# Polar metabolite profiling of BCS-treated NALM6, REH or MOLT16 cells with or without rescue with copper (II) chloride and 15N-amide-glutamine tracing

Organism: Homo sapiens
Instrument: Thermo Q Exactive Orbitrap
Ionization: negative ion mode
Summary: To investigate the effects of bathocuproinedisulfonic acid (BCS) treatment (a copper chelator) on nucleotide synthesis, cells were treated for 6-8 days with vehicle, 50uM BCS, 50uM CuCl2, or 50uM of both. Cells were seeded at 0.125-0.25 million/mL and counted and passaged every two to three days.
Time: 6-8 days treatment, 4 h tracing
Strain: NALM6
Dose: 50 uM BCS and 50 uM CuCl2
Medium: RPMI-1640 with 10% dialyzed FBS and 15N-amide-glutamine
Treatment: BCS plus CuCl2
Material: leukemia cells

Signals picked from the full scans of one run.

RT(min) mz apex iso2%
8.84 353.071 6.4e5 -
8.84 136.042 5.7e5 -
8.84 341.079 5.6e5 -
8.84 402.118 5.3e5 -
8.84 125.026 4.6e5 -
8.84 439.149 4.2e5 -
8.84 305.052 4.1e5 -
8.84 369.085 3.7e5 -
8.84 664.119 3.5e5 -
8.84 223.000 3.0e5 -
8.84 155.036 2.6e5 -
8.84 333.045 2.6e5 -
8.84 249.026 2.4e5 -
8.84 226.050 2.4e5 -
8.84 137.026 2.3e5 -
8.84 391.089 2.2e5 -
8.84 143.037 2.1e5 -
8.84 137.037 1.8e5 -
8.84 84.009 1.7e5 -
8.84 317.050 1.6e5 -
8.84 122.993 1.6e5 -
8.84 233.031 1.5e5 -
8.84 185.113 1.5e5 -
8.84 110.993 1.4e5 -
8.84 224.997 1.3e5 -
8.84 279.036 1.2e5 -
8.84 316.117 1.2e5 -
8.84 183.014 1.2e5 -
8.86 117.021 1.3e6 -
8.86 197.023 9.0e5 -
8.86 179.021 8.5e5 -
8.86 357.068 7.0e5 -
8.86 218.031 6.1e5 -
8.86 307.031 5.4e5 -
8.86 325.042 4.3e5 -
8.86 233.067 4.0e5 -
8.86 95.980 3.9e5 -
8.86 331.089 3.1e5 -
8.86 215.057 3.1e5 -
8.86 345.068 3.1e5 -
8.86 144.971 2.6e5 -
8.86 148.035 2.5e5 -
8.86 106.997 2.5e5 -
8.86 187.023 2.4e5 -
8.86 159.031 2.2e5 -
8.86 158.995 2.2e5 -
8.86 147.023 2.0e5 -
8.86 284.042 1.9e5 -
8.86 310.050 1.9e5 -
8.86 199.171 1.8e5 -
8.86 153.032 1.8e5 -
8.86 174.014 1.8e5 -
8.86 329.073 1.6e5 -
8.86 354.057 1.5e5 -
8.86 213.079 1.3e5 -
8.89 143.109 3.2e5 -
8.89 83.025 3.1e5 -
8.89 115.042 2.8e5 -
8.89 448.123 2.7e5 -
8.89 166.055 2.1e5 -
8.91 80.965 1.3e6 -
8.91 112.990 8.8e5 -
8.91 91.022 3.5e5 -
8.91 129.032 2.3e5 -
8.91 114.058 1.6e5 -
8.91 82.030 1.5e5 -
8.94 88.041 1.9e6 -
8.94 168.014 1.8e6 -
8.94 364.058 1.6e6 -
8.94 169.016 1.6e6 -
8.94 353.054 1.3e6 -
8.94 439.091 1.3e6 4
8.94 307.048 1.1e6 -
8.94 291.073 1.0e6 -
8.94 383.064 9.7e5 -
8.94 336.063 9.7e5 -
8.94 383.047 8.1e5 -
8.94 308.068 7.7e5 -
8.94 151.005 7.0e5 -
8.94 247.046 6.0e5 -
8.94 269.015 5.6e5 -
8.94 235.047 5.5e5 -
8.94 128.001 5.1e5 -
8.94 335.063 4.4e5 -
8.94 307.031 4.3e5 -
8.94 229.977 4.2e5 -
8.94 380.064 3.9e5 -
8.94 351.038 3.8e5 -
8.94 352.057 3.8e5 -
8.94 382.966 3.8e5 -
8.94 377.054 3.7e5 -
8.94 191.037 3.7e5 -
8.94 193.036 3.7e5 -
8.94 325.042 3.4e5 -
8.94 255.993 3.4e5 -
8.94 287.041 3.2e5 -
8.94 92.048 3.0e5 -
8.94 306.052 3.0e5 -
8.94 318.052 2.9e5 -
8.94 155.994 2.8e5 -
8.94 238.979 2.8e5 -
8.94 382.081 2.8e5 -
8.94 141.021 2.7e5 -
8.94 382.068 2.7e5 -
8.94 438.094 2.5e5 -
8.94 345.027 2.5e5 -
8.94 237.062 2.3e5 -
8.94 402.014 2.3e5 -
8.94 563.949 2.2e5 -
8.94 379.033 2.2e5 -
8.94 122.026 2.1e5 -
8.94 367.068 2.0e5 -
8.94 170.011 1.9e5 -
8.94 381.085 1.8e5 -
8.94 185.988 1.8e5 -
8.94 222.992 1.8e5 -
8.94 353.037 1.7e5 -
8.94 371.020 1.7e5 -
8.94 409.080 1.7e5 -
8.94 396.971 1.7e5 -
8.94 437.075 1.6e5 -
8.94 379.069 1.6e5 -
8.94 153.021 1.6e5 -
8.94 145.027 1.5e5 -
8.94 229.036 1.5e5 -
8.94 100.012 1.5e5 -
8.94 465.070 1.5e5 -
8.94 451.091 1.3e5 -
8.94 305.033 1.3e5 -
8.94 310.051 1.3e5 -
8.94 289.057 1.2e5 -
8.94 435.095 1.2e5 -
8.94 246.034 1.2e5 -
8.94 172.959 1.2e5 -
8.94 305.016 1.2e5 -
8.96 179.057 1.5e5 -
8.96 143.073 1.4e5 -
8.96 100.986 1.2e5 -
8.96 146.047 1.2e5 -
8.99 435.079 9.2e5 -
8.99 144.970 2.2e5 -
8.99 419.065 2.1e5 -
8.99 321.081 2.0e5 -
8.99 96.009 1.2e5 -
8.99 384.051 1.2e5 -
9.01 80.965 1.1e6 -
9.01 144.032 2.7e5 -
9.01 123.010 1.5e5 -
9.04 168.044 8.0e5 -
9.04 346.056 4.4e5 98
9.04 212.003 1.3e5 -
9.04 256.237 1.2e5 -
9.06 383.986 2.5e5 -
9.06 121.031 5.4e5 -
9.06 98.025 2.9e5 -
9.06 106.042 2.0e5 -
9.09 540.055 5.5e5 27
9.09 157.125 4.3e5 -
9.09 74.025 3.5e5 -
9.09 663.106 3.4e5 -
9.09 664.096 2.7e5 -
9.09 142.016 2.2e5 -
9.09 121.042 1.5e5 -
9.11 156.014 3.9e5 -
9.11 389.034 1.7e5 -
9.14 662.103 1.7e6 -
9.14 71.014 1.0e6 -
9.14 349.059 1.0e6 -
9.14 339.057 6.4e5 -
9.14 369.057 4.0e5 -
9.14 341.073 4.0e5 -
9.14 348.063 2.6e5 -
9.14 421.063 2.3e5 -
9.14 436.082 2.2e5 -
9.14 361.023 1.6e5 -
9.14 698.081 1.5e5 -
9.14 321.002 1.4e5 -
9.14 390.038 1.3e5 -
9.14 357.028 1.3e5 -
9.16 130.016 1.4e6 -
9.16 118.016 1.7e5 -
9.16 249.023 1.6e5 -
9.18 374.041 2.2e6 -
9.18 190.037 1.9e6 -
9.18 245.030 1.1e6 -
9.18 203.021 9.8e5 -
9.18 379.051 9.4e5 -
9.18 393.048 7.9e5 -
9.18 272.089 7.8e5 -
9.18 449.075 6.2e5 -
9.18 102.020 5.5e5 -
9.18 387.038 5.4e5 -
9.18 271.004 5.0e5 -
9.18 456.087 4.5e5 -
9.18 391.033 3.9e5 -
9.18 317.033 3.5e5 -
9.18 382.063 2.9e5 -
9.18 278.999 2.9e5 -
9.18 393.079 2.6e5 -
9.18 233.031 2.4e5 -
9.18 392.053 2.3e5 -
9.18 393.068 2.2e5 -
9.18 448.078 2.0e5 -
9.18 432.128 1.9e5 -
9.18 461.075 1.8e5 -
9.18 394.063 1.7e5 -
9.18 459.091 1.6e5 -
9.18 394.985 1.6e5 -
9.18 322.981 1.5e5 -
9.18 340.063 1.4e5 -
9.18 373.057 1.4e5 -
9.18 436.023 1.3e5 -
9.18 521.037 1.2e5 -
9.21 351.072 1.9e6 -
9.21 128.050 1.3e6 -
9.21 322.021 1.0e6 -
9.21 334.075 8.3e5 -
9.21 72.993 7.1e5 -
9.21 126.005 7.1e5 -
9.21 100.041 5.3e5 -
9.21 390.049 4.9e5 -
9.21 76.970 4.5e5 -
9.21 73.030 4.5e5 -
9.21 350.049 4.4e5 -
9.21 321.046 4.3e5 -
9.21 391.067 4.3e5 -
9.21 347.043 3.1e5 -
9.21 366.068 3.1e5 -
9.23 375.003 1.1e6 1
9.23 351.043 1.3e6 -
9.23 374.052 7.2e5 -
9.23 155.000 7.2e5 -
9.23 351.085 3.4e5 -
9.31 211.002 1.5e6 -
9.31 176.091 9.8e5 -
9.31 88.988 8.4e5 -
9.31 365.037 4.5e5 -
9.31 543.061 3.7e5 -
9.31 375.015 2.9e5 -
9.33 143.000 2.3e6 -
9.33 351.042 1.7e6 -
9.33 157.015 1.4e6 -
9.33 124.000 1.1e6 -
9.33 350.048 5.9e5 -
9.33 73.029 5.9e5 -
9.36 353.062 1.8e6 1
9.36 85.030 1.6e6 -
9.36 198.991 1.5e6 -
9.36 131.036 1.4e6 -
9.36 392.064 7.1e5 -
9.36 544.069 3.3e5 -
9.36 317.052 3.3e5 -
9.38 382.965 3.0e5 -
9.40 131.048 1.7e6 -
9.40 155.000 1.3e6 -
9.40 83.014 1.3e6 -
9.40 359.059 1.2e6 -
9.40 361.048 9.4e5 -
9.40 234.992 8.9e5 -
9.40 535.073 6.1e5 -
9.40 437.021 5.9e5 -
9.40 393.014 5.8e5 -
9.40 261.073 4.9e5 -
9.40 607.938 4.1e5 -
9.40 341.109 3.3e5 -
9.40 375.055 3.2e5 -
9.40 381.024 3.1e5 -
9.43 394.063 2.3e5 -
9.45 389.015 1.1e6 -
9.45 128.009 1.1e6 -
9.45 571.055 4.6e5 -
9.45 549.060 4.1e5 -
9.45 382.064 2.4e5 -
9.45 423.079 2.3e5 -
9.47 257.982 2.4e6 18
9.47 306.987 2.3e6 8
9.47 571.000 1.1e6 7
9.47 335.044 6.1e5 -
9.47 363.039 3.5e5 -
9.47 539.027 1.5e5 -
9.47 276.988 1.4e5 -
9.47 319.049 1.4e5 -
9.47 229.987 1.2e5 -
9.48 359.028 1.3e6 -
9.48 373.029 8.0e5 -
9.48 161.047 5.9e5 -
9.48 233.031 3.0e5 -
9.48 361.024 3.0e5 -
9.48 362.994 2.6e5 -
9.48 389.035 2.5e5 -
9.48 682.131 1.8e5 -
9.48 381.026 1.7e5 -
9.48 366.971 1.7e5 -
9.48 293.053 1.6e5 -
9.48 320.064 1.6e5 -
9.48 557.060 1.5e5 -
9.50 351.072 2.0e6 -
9.50 351.042 1.8e6 -
9.50 192.025 1.0e6 -
9.50 136.042 6.5e5 -
9.50 369.058 5.4e5 -
9.50 140.985 5.2e5 -
9.50 367.036 4.4e5 -
9.50 390.050 2.5e5 -
9.50 394.054 2.4e5 -
9.50 265.021 2.3e5 -
9.50 394.065 2.3e5 -
9.50 231.063 2.1e5 -
9.50 263.042 1.6e5 -
9.50 322.080 1.6e5 -
9.53 374.043 2.4e6 -
9.53 406.011 1.2e6 20
9.53 253.003 1.2e6 -
9.53 321.047 9.3e5 -
9.53 349.043 7.5e5 -
9.53 489.072 7.2e5 -
9.53 278.999 6.7e5 -
9.53 168.014 6.5e5 -
9.53 391.035 6.4e5 -
9.53 247.047 5.4e5 -
9.53 386.068 5.4e5 -
9.53 382.966 4.6e5 -
9.53 157.125 4.4e5 -
9.53 505.067 4.2e5 -
9.53 245.031 4.2e5 -
9.53 392.054 4.2e5 -
9.53 291.073 3.8e5 -
9.53 333.069 3.7e5 -
9.53 139.005 3.6e5 -
9.53 461.077 3.5e5 -
9.53 83.025 3.5e5 -
9.53 402.051 3.3e5 -
9.53 275.014 3.1e5 -
9.53 408.060 3.0e5 -
9.53 349.060 2.7e5 -
9.53 335.017 2.7e5 -
9.53 488.075 2.6e5 -
9.53 449.076 2.5e5 -
9.53 565.038 2.4e5 -
9.53 229.959 2.3e5 -
9.53 406.081 2.3e5 -
9.53 608.945 2.3e5 -
9.53 447.060 2.2e5 -
9.53 396.973 2.1e5 -
9.53 507.083 2.0e5 -
9.55 102.020 3.1e5 -
9.57 335.044 2.2e5 -
9.58 175.038 8.2e5 -
9.58 263.042 1.5e5 -
9.58 243.063 1.2e5 -
9.60 212.076 1.2e6 -
9.60 156.014 3.8e5 -
9.60 109.042 2.6e5 -
9.60 226.019 2.0e5 -
9.60 258.985 1.7e5 -
9.60 536.129 1.4e5 -
9.60 289.029 1.2e5 -
9.62 74.025 1.3e6 -
9.62 152.061 1.1e6 -
9.62 71.014 1.0e6 -
9.62 78.959 4.1e5 -
9.65 138.021 2.2e6 -
9.65 175.089 1.6e6 -
9.65 104.036 1.4e6 -
9.65 147.045 1.4e6 -
9.65 174.965 1.2e6 -
9.65 329.112 9.9e5 -
9.65 229.977 7.7e5 -
9.65 88.004 6.8e5 -
9.65 358.092 5.8e5 -
9.65 122.987 5.4e5 -
9.65 505.145 4.7e5 -
9.65 390.082 3.7e5 -
9.65 344.060 3.5e5 -
9.65 242.081 2.6e5 -
9.65 315.081 2.1e5 -
9.65 322.078 1.8e5 -
9.65 340.060 1.5e5 -
9.65 112.014 1.4e5 -
9.67 134.051 1.7e5 -
9.70 257.982 1.5e6 9
9.70 335.043 1.3e6 -
9.70 334.046 2.2e5 -
9.72 214.050 2.1e6 -
9.72 182.010 2.0e6 -
9.72 305.052 1.9e6 -
9.72 309.019 1.6e6 -
9.72 323.062 1.6e6 -
9.72 374.042 1.5e6 -
9.72 358.047 1.5e6 -
9.72 129.040 1.3e6 -
9.72 175.086 1.1e6 -
9.72 396.999 1.0e6 2
9.72 146.060 7.2e5 -
9.72 168.029 5.7e5 -
9.72 573.031 5.7e5 -
9.72 317.032 5.6e5 -
9.72 146.042 5.4e5 -
9.72 409.099 5.4e5 -
9.72 347.043 5.4e5 -
